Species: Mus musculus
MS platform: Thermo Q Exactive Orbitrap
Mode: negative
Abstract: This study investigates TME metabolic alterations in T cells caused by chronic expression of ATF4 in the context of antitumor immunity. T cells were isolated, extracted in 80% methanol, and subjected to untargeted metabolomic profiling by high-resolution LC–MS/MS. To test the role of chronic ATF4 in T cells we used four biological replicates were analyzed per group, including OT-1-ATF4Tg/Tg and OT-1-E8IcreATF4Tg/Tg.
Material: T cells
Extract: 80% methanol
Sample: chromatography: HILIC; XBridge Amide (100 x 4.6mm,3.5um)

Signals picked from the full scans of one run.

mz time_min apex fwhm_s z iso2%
322.9951 12.64 7.9e4 21 - -
549.9512 12.67 4.6e5 23 - -
838.0493 12.67 4.3e5 31 2 -
850.0302 12.67 4.1e5 29 - -
684.4923 12.67 3.8e5 16 - -
715.5434 12.67 3.3e5 26 - -
438.4788 12.67 2.9e5 13 - -
643.4880 12.67 2.9e5 13 - -
70.3401 12.67 2.6e5 29 - -
575.9979 12.67 2.6e5 51 - -
810.0292 12.67 1.7e5 11 - -
510.0250 12.67 1.6e5 46 - -
70.3389 12.67 1.5e5 36 - -
227.1017 12.67 1.1e5 46 - -
141.0481 12.67 9.7e4 18 - -
206.0045 12.67 6.1e4 13 - -
479.4800 12.70 5.0e5 16 - -
305.0413 12.70 4.7e5 13 - -
376.0970 12.70 4.4e5 47 - -
563.0137 12.70 3.8e5 41 - -
725.4931 12.70 1.5e5 21 - -
96.7583 12.70 9.9e4 64 - -
636.0202 12.70 7.5e4 8 - -
223.0346 12.73 3.4e5 70 - -
891.0307 12.73 1.4e5 34 - -
97.0264 12.73 1.3e5 61 - -
222.9792 12.73 1.0e5 20 - -
404.9983 12.73 9.8e4 15 - -
101.0606 12.73 5.5e4 26 - -
141.0275 12.75 5.5e5 13 - -
141.0044 12.75 3.9e5 7 - -
141.0413 12.75 3.5e5 15 - -
82.0034 12.75 2.5e5 13 - -
222.9325 12.75 2.2e5 15 - -
486.0065 12.75 1.5e5 10 - -
304.8823 12.75 1.2e5 13 - -
684.9921 12.75 1.0e5 10 - -
411.9911 12.78 1.3e5 8 - -
672.9724 12.78 9.2e4 11 - -
89.0320 12.81 6.2e4 35 - -
197.0485 12.84 1.3e5 7 - -
98.0246 12.84 9.7e4 25 - -
119.0171 12.86 5.5e5 8 - -
252.4903 12.86 3.5e5 30 - -
550.9532 12.86 5.8e4 8 - -
246.9810 12.89 4.5e5 20 - -
122.0224 12.89 4.0e5 27 - -
426.0221 12.89 3.8e5 33 - -
328.9843 12.89 2.8e5 15 - -
260.9756 12.89 1.2e5 27 - -
166.9839 12.89 9.7e4 13 - -
181.0716 12.89 5.8e4 33 - -
437.9552 12.89 4.6e4 12 - -
165.0780 12.89 4.5e4 20 - -
278.9863 12.92 1.6e5 26 - -
368.9772 12.92 7.9e4 13 - -
196.9943 12.92 7.0e4 7 - -
155.0825 12.92 5.8e4 43 - -
426.9619 12.92 5.3e4 17 - -
224.9989 12.92 5.1e4 10 - -
130.0652 12.92 5.0e4 50 - -
130.0823 12.95 4.4e5 16 - -
89.0216 12.95 3.2e5 7 - -
78.9592 12.95 3.0e5 13 - -
142.9958 12.95 1.9e5 84 - -
116.0672 12.95 1.1e5 12 - -
608.9284 12.95 9.9e4 7 - -
83.0253 12.95 8.7e4 465 - -
119.0304 12.95 8.2e4 27 - -
232.9787 12.95 7.6e4 10 - -
115.0512 12.95 7.2e4 45 - -
505.9461 12.95 6.7e4 25 - -
286.9734 12.95 6.4e4 22 - -
344.9582 12.95 5.8e4 18 - -
450.9800 12.95 5.1e4 15 - -
299.0059 12.95 4.6e4 8 - -
543.9441 12.95 3.3e4 15 - -
130.0507 12.97 2.8e5 15 - -
526.9242 12.97 2.5e5 10 - -
208.9343 12.97 1.6e5 8 - -
217.0028 12.97 1.6e5 45 - -
172.9578 12.97 1.5e5 12 - -
173.0042 12.97 1.3e5 8 - -
154.0621 12.97 1.1e5 284 - -
156.9976 12.97 8.1e4 50 - -
403.9989 12.97 6.6e4 5 - -
293.4856 12.97 6.3e4 25 - -
210.9316 12.97 5.5e4 7 - -
146.9832 12.97 5.3e4 13 - -
184.0380 12.97 4.6e4 12 - -
141.0665 12.97 3.5e4 23 - -
123.0564 13.00 1.4e5 391 - -
130.9571 13.00 1.1e5 12 - -
130.0701 13.00 1.1e5 35 - -
89.0340 13.00 9.7e4 22 - -
154.0509 13.00 5.2e4 107 - -
115.0593 13.00 4.9e4 37 - -
89.0470 13.03 1.8e5 49 - -
123.0280 13.03 8.9e4 17 - -
89.0141 13.03 7.9e4 10 - -
116.9285 13.03 6.9e4 8 - -
171.0774 13.03 5.6e4 74 - -
176.0928 13.03 5.5e4 333 - -
89.0437 13.03 5.0e4 60 - -
143.0541 13.03 4.8e4 37 - -
169.0981 13.03 4.7e4 30 - -
156.9651 13.03 4.6e4 22 - -
243.0984 13.03 4.5e4 62 - -
100.9854 13.03 4.5e4 35 - -
87.0453 13.03 3.3e4 15 - -
257.1618 13.03 3.0e4 10 - -
130.0988 13.06 7.0e4 33 - -
176.9837 13.06 4.9e4 35 - -
179.0825 13.06 3.9e4 96 - -
130.0698 13.08 9.6e4 31 - -
129.0192 13.08 7.7e4 22 - -
158.9950 13.08 4.3e4 72 - -
146.0821 13.08 4.2e4 89 - -
117.0387 13.08 2.8e4 38 - -
78.9592 13.11 2.0e5 8 - -
259.0221 13.11 1.5e5 33 - -
204.9705 13.11 6.8e4 30 - -
262.9548 13.11 6.4e4 52 - -
130.1102 13.11 5.0e4 8 - -
119.0542 13.11 3.0e4 13 - -
156.0778 13.11 2.8e4 86 - -
130.0825 13.14 4.7e5 28 - -
130.1036 13.14 1.3e5 8 - -
89.0150 13.14 9.4e4 20 - -
62.0213 13.14 5.2e4 57 - -
77.0156 13.14 2.8e4 22 - -
92.0346 13.17 4.4e5 20 - -
130.0501 13.17 2.6e5 25 - -
131.0350 13.17 2.1e5 49 - -
251.9614 13.17 4.3e4 32 - -
548.9056 13.17 4.2e4 20 - -
317.1829 13.17 3.8e4 28 - -
89.0023 13.20 2.2e5 32 - -
281.9720 13.20 1.1e5 18 2 -
99.0086 13.20 4.1e4 35 - -
156.0051 13.20 3.6e4 84 - -
142.0408 13.20 3.5e4 27 - -
542.8983 13.20 3.5e4 32 - -
240.9768 13.22 5.4e5 18 - -
241.4784 13.22 7.5e4 27 - -
180.0779 13.22 3.7e4 33 - -
89.0479 13.25 1.7e5 10 - -
130.1005 13.25 5.7e4 20 - -
130.1079 13.25 4.3e4 27 - -
157.0981 13.25 4.2e4 69 - -
90.0305 13.25 3.8e4 8 - -
463.9982 13.25 3.4e4 23 - -
564.9534 13.25 3.2e4 25 - -
442.0169 13.28 1.5e5 25 - -
520.9169 13.28 5.9e4 25 - -
196.9831 13.28 3.4e4 28 - -
86.0251 13.28 3.2e4 20 - -
130.0824 13.31 4.8e5 32 - -
173.0720 13.31 3.4e4 62 - -
130.1281 13.33 2.1e5 30 - -
535.0839 13.33 1.3e5 18 - -
123.0280 13.33 1.2e5 15 - -
141.0359 13.33 8.5e4 18 - -
116.1060 13.33 7.3e4 22 - -
110.0358 13.33 3.8e4 59 - -
113.0608 13.33 3.2e4 15 - -
120.0383 13.36 5.4e5 115 - -
178.9727 13.36 2.9e5 107 - -
89.0348 13.36 1.1e5 17 - -
89.0150 13.36 1.0e5 27 - -
140.9987 13.36 5.7e4 29 - -
239.0771 13.36 5.1e4 109 - -
131.0663 13.36 5.0e4 10 - -
546.0743 13.36 4.5e4 8 - -
222.9367 13.36 4.0e4 30 - -
77.0397 13.36 3.5e4 47 - -
185.1183 13.36 3.2e4 39 - -
141.0124 13.39 3.5e5 8 - -
131.0842 13.39 2.0e5 27 - -
72.0091 13.39 6.0e4 52 - -
119.0008 13.39 3.8e4 17 - -
89.0334 13.42 1.0e5 8 - -
141.0078 13.42 6.4e4 15 - -
742.0716 13.45 7.2e4 13 - -
535.5849 13.45 5.1e4 20 - -
116.0570 13.45 4.0e4 52 - -
131.0764 13.47 5.2e4 25 - -
128.0403 13.47 3.6e4 12 - -
161.0569 13.47 2.8e4 55 - -
119.0693 13.50 4.2e4 52 - -
123.0280 13.53 1.1e5 30 - -
89.0342 13.53 1.0e5 13 - -
127.0013 13.56 3.2e5 8 - -
146.1016 13.56 1.5e5 328 - -
89.0150 13.56 1.3e5 10 - -
129.0192 13.56 1.1e5 17 - -
119.0305 13.56 9.9e4 40 - -
425.0806 13.56 5.8e4 20 - -
169.0618 13.56 5.4e4 170 - -
306.0664 13.56 4.5e4 18 - -
207.0508 13.56 3.5e4 75 - -
116.0866 13.56 3.3e4 10 - -
243.0807 13.56 3.0e4 15 - -
133.0142 13.59 5.4e5 89 1 -
116.0772 13.59 7.8e4 55 - -
192.0229 13.59 6.2e4 25 - -
119.0407 13.59 5.0e4 86 - -
96.9874 13.59 4.4e4 152 - -
316.0598 13.59 4.3e4 13 - -
677.0940 13.59 4.2e4 12 - -
633.1290 13.61 2.5e5 13 1 10
89.0471 13.61 2.3e5 35 - -
131.0842 13.61 2.1e5 50 - -
96.0091 13.61 5.2e4 119 - -
227.1034 13.61 3.8e4 17 - -
317.1831 13.61 3.0e4 39 - -
306.5685 13.61 3.0e4 10 - -
138.0562 13.61 2.8e4 35 - -
131.0926 13.64 1.2e5 17 - -
150.0396 13.64 7.2e4 62 - -
655.1106 13.64 6.9e4 17 - -
226.0292 13.64 3.5e4 10 - -
123.0200 13.64 3.4e4 18 - -
173.0044 13.64 2.8e4 29 - -
130.1086 13.67 5.8e4 17 - -
203.0825 13.67 4.7e4 109 - -
125.0243 13.67 4.7e4 66 - -
189.0669 13.67 4.2e4 39 - -
158.0610 13.67 3.0e4 59 - -
131.0308 13.67 2.8e4 32 - -
92.0345 13.70 4.5e5 24 - -
111.0087 13.70 5.2e4 57 - -
131.0464 13.70 3.5e4 32 - -
87.0453 13.70 2.8e4 25 - -
89.0342 13.73 1.3e5 10 - -
130.1045 13.73 1.1e5 37 - -
119.0394 13.73 9.9e4 143 - -
131.0751 13.73 3.8e4 12 - -
123.9020 13.73 3.4e4 34 - -
160.9114 13.73 3.0e4 18 - -
136.0073 13.73 2.7e4 25 - -
402.0108 13.75 2.8e5 15 1 -
240.4847 13.75 2.1e5 20 - -
503.9588 13.75 1.6e5 18 - -
116.0801 13.75 2.7e4 25 - -
281.4799 13.78 8.6e4 15 - -
197.0930 13.78 7.8e4 29 - -
525.9402 13.78 3.8e4 27 - -
130.0824 13.81 5.6e5 47 - -
127.0012 13.81 3.0e5 12 - -
116.0675 13.81 1.6e5 45 - -
119.0304 13.81 9.5e4 29 - -
141.0630 13.81 5.7e4 15 - -
116.1061 13.81 5.1e4 15 - -
519.9321 13.81 4.4e4 22 - -
167.0462 13.81 2.7e4 17 - -
201.0254 13.84 8.0e4 99 - -
269.2483 13.84 5.9e4 80 - -
92.0115 13.84 3.6e4 138 - -
240.9862 13.84 3.2e4 19 - -
284.2672 13.84 3.2e4 50 - -
130.1282 13.87 1.6e5 10 - -
159.0774 13.87 6.1e4 70 - -
131.0349 13.89 2.0e5 15 - -
94.9719 13.89 3.4e4 71 - -
127.0012 13.92 2.0e5 7 - -
130.0397 13.92 5.3e4 66 - -
116.0574 13.92 3.8e4 82 - -
99.0450 13.92 3.5e4 113 - -
130.0511 13.95 3.2e5 69 - -
149.0470 13.95 7.0e4 94 - -
196.0727 13.95 4.6e4 227 - -
131.0463 13.95 3.5e4 47 - -
92.9748 13.98 6.5e4 106 - -
77.0156 13.98 3.7e4 17 - -
128.0304 13.98 3.6e4 18 - -
116.0392 13.98 3.3e4 15 - -
143.0827 13.98 3.1e4 15 - -
145.0408 13.98 3.1e4 35 - -
89.0471 14.01 2.3e5 22 - -
130.1266 14.01 2.2e5 20 - -
116.1049 14.01 7.3e4 72 - -
90.0307 14.01 4.7e4 22 - -
153.1032 14.01 3.1e4 13 - -
65.0144 14.03 3.2e5 212 - -
78.9592 14.03 2.5e5 20 - -
319.1300 14.03 4.5e4 54 - -
103.0230 14.03 3.1e4 19 - -
234.0980 14.03 2.9e4 81 - -
127.0013 14.06 2.1e5 8 - -
301.4832 14.06 9.2e4 17 2 -
256.2362 14.06 8.9e4 85 - -
130.1085 14.06 6.1e4 47 - -
152.0645 14.06 5.6e4 106 - -
130.1004 14.06 5.3e4 44 - -
271.4724 14.06 4.8e4 18 - -
60.0198 14.06 3.2e4 10 - -
442.0171 14.09 3.8e5 30 1 -
543.9645 14.09 1.6e5 27 - -
89.0360 14.09 1.3e5 12 - -
130.0761 14.09 9.2e4 19 - -
156.9977 14.09 6.8e4 49 - -
131.0763 14.09 5.1e4 20 - -
90.0305 14.09 4.4e4 8 - -
162.0560 14.09 4.4e4 76 - -
565.9489 14.09 3.7e4 10 - -
192.0877 14.09 3.7e4 89 - -
131.0752 14.09 3.7e4 10 - -
142.0409 14.09 3.2e4 94 - -
92.0346 14.12 5.1e5 37 - -
260.4877 14.12 1.1e5 29 - -
559.9404 14.12 6.9e4 25 - -
116.0856 14.12 4.1e4 89 - -
228.1240 14.12 2.7e4 72 - -
89.0018 14.15 2.4e5 18 - -
141.0117 14.15 1.1e5 37 - -
212.1040 14.15 6.7e4 32 - -
207.0885 14.15 4.7e4 29 - -
130.0642 14.15 3.8e4 25 - -
144.0303 14.15 3.4e4 57 - -
110.0359 14.15 3.2e4 35 - -
157.0699 14.15 2.9e4 66 - -
89.0335 14.18 1.2e5 19 - -
124.0505 14.18 3.0e4 24 - -
136.8916 14.20 6.3e4 57 - -
218.0667 14.20 2.8e4 39 - -
89.0434 14.23 5.1e4 24 - -
130.0824 14.26 4.6e5 19 - -
157.9942 14.26 1.8e5 529 - -
116.0682 14.26 1.5e5 52 - -
416.0222 14.26 1.3e5 67 - -
158.9889 14.29 2.9e5 712 - -
135.0121 14.29 6.3e4 325 - -
141.0618 14.29 4.8e4 47 - -
99.0087 14.29 4.5e4 72 - -
90.0306 14.29 4.1e4 10 - -
129.7773 14.29 3.1e4 45 - -
100.0402 14.29 3.0e4 59 - -
89.0471 14.32 2.4e5 34 - -
131.0349 14.32 2.1e5 17 - -
127.0013 14.32 2.1e5 17 - -
89.0016 14.32 2.0e5 5 - -
130.0463 14.32 1.7e5 7 - -
130.1259 14.32 1.7e5 15 - -
143.0460 14.32 4.6e4 170 - -
317.1830 14.32 3.3e4 155 - -
89.0344 14.34 1.2e5 19 - -
198.1498 14.34 4.9e4 281 - -
153.0305 14.34 4.0e4 157 - -
190.0507 14.34 3.9e4 103 - -
234.1077 14.34 3.5e4 109 - -
130.0826 14.37 4.9e5 22 - -
130.0706 14.37 1.3e5 69 - -
257.1618 14.37 4.0e4 40 - -
167.0461 14.37 3.3e4 27 - -
133.0948 14.37 3.0e4 51 - -
89.0479 14.40 2.1e5 13 - -
137.0242 14.40 1.3e5 102 - -
130.0984 14.40 7.7e4 52 - -
116.0628 14.40 3.3e4 39 - -
132.0568 14.40 2.9e4 29 - -
92.0345 14.43 4.7e5 7 - -
130.0953 14.43 1.2e5 134 - -
190.1085 14.43 1.1e5 316 - -
141.0238 14.43 9.2e4 15 - -
116.0656 14.43 5.9e4 13 - -
141.0302 14.43 5.3e4 27 - -
200.1290 14.43 3.2e4 22 - -
130.1277 14.46 2.1e5 40 - -
127.0013 14.46 1.9e5 45 - -
131.0841 14.46 1.9e5 7 - -
154.9283 14.46 4.8e4 123 - -
123.0280 14.48 1.1e5 62 - -
112.0039 14.48 3.4e4 123 - -
138.0196 14.51 6.8e4 136 - -
119.0007 14.51 4.5e4 42 - -
276.9495 14.51 3.3e4 108 - -
130.0825 14.54 5.0e5 27 - -
120.0383 14.54 4.9e5 25 - -
130.1046 14.54 1.0e5 13 - -
220.0825 14.54 6.6e4 436 - -
128.0305 14.54 3.6e4 35 - -
182.0571 14.54 3.5e4 162 - -
92.0345 14.57 4.9e5 10 - -
156.9977 14.57 7.4e4 42 - -
90.0306 14.57 4.3e4 17 - -
100.9854 14.57 3.8e4 32 - -
61.0204 14.57 3.4e4 22 - -
135.0662 14.57 3.0e4 30 - -
69.0094 14.57 2.8e4 145 - -
134.8946 14.60 1.5e5 209 - -
116.0673 14.60 1.5e5 35 - -
92.9280 14.60 4.5e4 47 - -
136.9911 14.60 3.7e4 91 - -
132.0667 14.60 3.3e4 172 - -
85.0047 14.62 8.3e4 17 - -
131.0543 14.62 3.6e4 71 - -
116.0677 14.65 1.5e5 13 - -
89.0149 14.65 1.2e5 34 - -
130.1026 14.65 7.7e4 15 - -
